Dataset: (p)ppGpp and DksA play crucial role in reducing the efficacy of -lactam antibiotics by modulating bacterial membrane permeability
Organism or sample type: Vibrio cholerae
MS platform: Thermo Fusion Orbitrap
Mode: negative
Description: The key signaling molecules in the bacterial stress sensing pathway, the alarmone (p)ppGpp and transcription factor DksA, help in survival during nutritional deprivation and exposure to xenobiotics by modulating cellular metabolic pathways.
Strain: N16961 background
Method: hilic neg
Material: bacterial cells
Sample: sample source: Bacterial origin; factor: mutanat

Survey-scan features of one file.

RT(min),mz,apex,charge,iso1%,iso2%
16.72,272.9135,5.0e3,-,-,-
16.75,127.0011,3.3e4,-,-,-
16.75,558.8924,5.3e3,-,-,-
16.75,78.9588,4.9e3,-,-,-
16.78,208.9944,5.3e3,-,-,-
16.78,129.0304,5.0e3,-,-,-
16.84,117.0192,1.9e4,-,-,-
16.84,136.0402,7.4e3,-,-,-
16.87,75.0086,5.1e4,-,-,-
16.87,116.9723,4.4e4,-,-,-
16.87,192.9586,1.5e4,-,-,-
16.87,117.0555,1.0e4,-,-,-
16.93,129.0556,4.3e4,1,9,-
16.93,134.0471,3.2e4,-,-,-
16.93,103.0035,7.1e3,-,-,-
16.93,143.9913,4.9e3,-,-,-
16.96,444.8232,5.1e3,-,-,-
16.99,127.0011,3.2e4,-,-,-
16.99,150.9479,5.8e3,-,-,-
16.99,164.0208,4.9e3,-,-,-
17.01,120.9276,4.9e3,-,-,-
17.04,336.7782,5.3e3,-,-,-
17.04,135.0310,5.2e3,-,-,-
17.07,174.9924,4.0e4,-,-,-
17.07,134.0471,3.5e4,-,-,-
17.07,296.9189,5.4e3,-,-,-
17.10,75.0086,5.4e4,-,-,-
17.10,98.0246,3.6e4,-,-,-
17.10,248.8688,4.9e3,-,-,-
17.16,98.9667,4.6e4,-,-,-
17.19,412.9574,9.4e3,-,-,-
17.19,136.9414,5.4e3,-,-,-
17.19,416.8413,4.8e3,-,-,-
17.22,156.0665,5.1e3,-,-,-
17.22,173.9574,4.8e3,-,-,-
17.25,134.8945,2.6e4,-,-,-
17.25,524.7716,6.3e3,-,-,-
17.28,157.0869,3.9e4,-,-,-
17.31,103.0399,8.4e3,-,-,-
17.31,143.9784,5.3e3,-,-,-
17.34,221.1503,6.2e3,-,-,-
17.36,148.0614,8.0e3,-,-,-
17.39,134.0471,3.3e4,-,-,-
17.39,203.0231,9.8e3,-,-,-
17.42,115.0399,4.1e4,-,-,-
17.42,534.8481,4.8e3,-,-,-
17.45,127.0011,3.1e4,-,-,-
17.48,211.1340,5.1e3,-,-,-
17.51,98.0246,3.4e4,-,-,-
17.51,468.8678,4.9e3,-,-,-
17.54,201.0255,5.4e4,-,-,-
17.54,220.1469,2.8e4,-,-,-
17.54,378.8646,6.1e3,-,-,-
17.57,286.8901,2.4e4,-,-,-
17.57,185.0819,8.0e3,-,-,-
17.57,624.7465,5.4e3,-,-,-
17.57,102.0276,5.3e3,-,-,-
17.60,98.9667,4.4e4,-,-,-
17.63,242.9135,5.2e3,-,-,-
17.66,134.8945,2.6e4,-,-,-
17.69,83.0249,3.0e4,-,-,-
17.69,202.9874,1.4e4,-,-,-
17.69,328.9007,1.1e4,-,-,-
17.72,127.0011,3.5e4,-,-,-
17.75,378.9045,5.0e3,-,-,-
17.78,115.0399,4.3e4,1,11,-
17.78,128.0352,1.4e4,-,-,-
17.78,320.7469,6.5e3,-,-,-
17.84,134.9444,6.6e3,-,-,-
17.84,470.7899,5.2e3,-,-,-
17.87,400.7579,5.1e3,-,-,-
17.90,127.0011,3.0e4,-,-,-
17.93,98.9667,4.8e4,-,-,-
17.98,116.9723,5.0e4,-,-,-
18.01,134.0471,3.6e4,-,-,-
18.01,324.9821,5.2e3,-,-,-
18.10,115.0399,4.0e4,-,-,-
18.13,231.0062,5.3e3,-,-,-
18.13,312.9269,5.2e3,-,-,-
18.13,139.0511,5.0e3,-,-,-
18.13,444.9413,4.8e3,-,-,-
18.16,662.7672,5.8e3,-,-,-
18.19,232.9791,6.2e3,-,-,-
18.19,306.8535,6.1e3,-,-,-
18.22,115.0399,3.9e4,-,-,-
18.22,72.9929,1.6e4,-,-,-
18.22,299.0026,6.7e3,-,-,-
18.22,172.1059,6.0e3,-,-,-
18.22,588.7510,4.8e3,-,-,-
18.25,157.0869,3.7e4,-,-,-
18.25,131.0348,8.8e3,-,-,-
18.28,492.8555,5.0e3,-,-,-
18.28,322.7441,4.9e3,-,-,-
18.31,171.1026,4.2e4,-,-,-
18.31,129.0555,4.0e4,-,-,-
18.31,134.0470,3.4e4,-,-,-
18.31,360.8227,1.1e4,-,-,-
18.34,238.8011,4.9e3,-,-,-
18.37,116.9723,4.9e4,-,-,-
18.37,176.9359,5.8e3,-,-,-
18.40,135.0310,5.5e3,-,-,-
18.45,129.0555,4.0e4,-,-,-
18.48,98.9667,4.7e4,-,-,-
18.48,384.8672,1.7e4,-,-,-
18.51,408.9116,1.5e4,-,-,-
18.54,143.0712,4.2e4,1,12,-
18.54,134.0471,3.0e4,-,-,-
18.57,105.0192,3.0e4,-,-,-
18.60,129.0556,4.1e4,-,-,-
18.60,221.1503,4.9e3,-,-,-
18.60,336.7783,4.9e3,-,-,-
18.63,136.9910,8.3e3,-,-,-
18.66,156.0665,5.6e3,-,-,-
18.66,143.9913,4.9e3,-,-,-
18.69,99.0086,9.3e3,-,-,-
18.69,662.7672,5.1e3,-,-,-
18.69,670.8377,5.0e3,-,-,-
18.72,157.0869,3.8e4,-,-,-
18.72,324.9821,5.4e3,-,-,-
18.75,134.0471,3.2e4,-,-,-
18.81,215.0328,5.5e3,-,-,-
18.89,127.0011,3.5e4,-,-,-
18.89,112.9991,6.9e3,-,-,-
19.01,98.9667,5.1e4,-,-,-
19.01,115.0399,4.9e4,-,-,-
19.01,129.0556,4.2e4,-,-,-
19.01,310.9345,2.5e4,-,-,-
19.01,490.7740,5.4e3,-,-,-
19.01,221.9706,4.9e3,-,-,-
19.04,131.0712,1.2e4,-,-,-
19.07,336.9712,5.0e3,-,-,-
19.10,87.0198,6.6e3,-,-,-
19.10,670.8381,5.6e3,-,-,-
19.13,116.9723,5.2e4,-,-,-
19.13,127.0399,7.8e3,-,-,-
19.16,143.0712,4.4e4,-,-,-
19.16,98.0246,3.3e4,-,-,-
19.16,145.0869,1.4e4,-,-,-
19.16,158.0821,6.7e3,-,-,-
19.19,171.0661,8.0e3,-,-,-
19.19,141.0304,5.5e3,-,-,-
19.22,116.0351,1.8e4,-,-,-
19.22,155.0713,7.4e3,-,-,-
19.22,180.0877,6.3e3,-,-,-
19.22,534.8480,5.7e3,-,-,-
19.22,566.7691,5.1e3,-,-,-
19.25,134.8945,3.4e4,-,-,-
19.28,157.0869,3.6e4,-,-,-
19.28,176.8433,1.3e4,-,-,-
19.28,360.9324,5.3e3,-,-,-
19.34,158.9117,2.8e4,-,-,-
19.34,264.9609,1.4e4,-,-,-
19.34,134.9443,6.4e3,-,-,-
19.34,153.0304,6.4e3,-,-,-
19.37,172.9578,3.2e4,-,-,-
19.37,160.9113,2.9e4,-,-,-
19.37,167.8775,2.2e4,-,-,-
19.37,178.8429,1.2e4,-,-,-
19.37,152.0464,4.9e3,-,-,-
19.37,139.0148,4.8e3,-,-,-
19.40,265.1481,5.4e4,1,14,-
19.40,362.9381,8.4e3,-,-,-
19.40,180.8400,7.0e3,-,-,-
19.40,353.2006,6.6e3,-,-,-
19.40,119.0249,6.1e3,-,-,-
19.40,295.2280,5.9e3,-,-,-
19.40,664.7648,5.0e3,-,-,-
19.43,115.0399,3.4e4,-,-,-
19.43,169.8771,2.2e4,-,-,-
19.43,85.0042,1.0e4,-,-,-
19.43,421.2268,9.0e3,-,-,-
19.43,309.1747,8.8e3,-,-,-
19.43,395.1303,6.2e3,-,-,-
19.46,293.1796,3.6e4,-,-,-
19.46,409.1460,2.2e4,-,-,-
19.46,271.2281,1.1e4,-,-,-
19.46,113.0354,9.7e3,-,-,-
19.46,212.9893,9.0e3,-,-,-
19.46,86.0245,8.8e3,-,-,-
19.46,202.9604,8.2e3,-,-,-
19.46,385.1014,7.5e3,-,-,-
19.46,154.0621,6.9e3,-,-,-
19.46,327.2543,5.8e3,-,-,-
19.49,241.2174,3.6e4,-,-,-
19.49,84.0089,1.9e4,-,-,-
19.49,267.2332,1.6e4,-,-,-
19.49,222.9681,1.5e4,-,-,-
19.49,423.1615,1.4e4,-,-,-
19.49,299.2594,1.1e4,-,-,-
19.49,156.0012,1.0e4,-,-,-
19.49,337.2056,7.0e3,-,-,-
19.49,72.0089,4.8e3,-,-,-
19.52,83.0249,5.0e4,-,-,-
19.52,269.2488,4.9e4,1,17,-
19.52,97.0406,1.5e4,-,-,-
19.52,125.0355,1.3e4,-,-,-
19.52,168.9805,1.1e4,-,-,-
19.52,95.0249,1.1e4,-,-,-
19.52,122.0358,8.6e3,-,-,-
19.52,108.0202,6.3e3,-,-,-
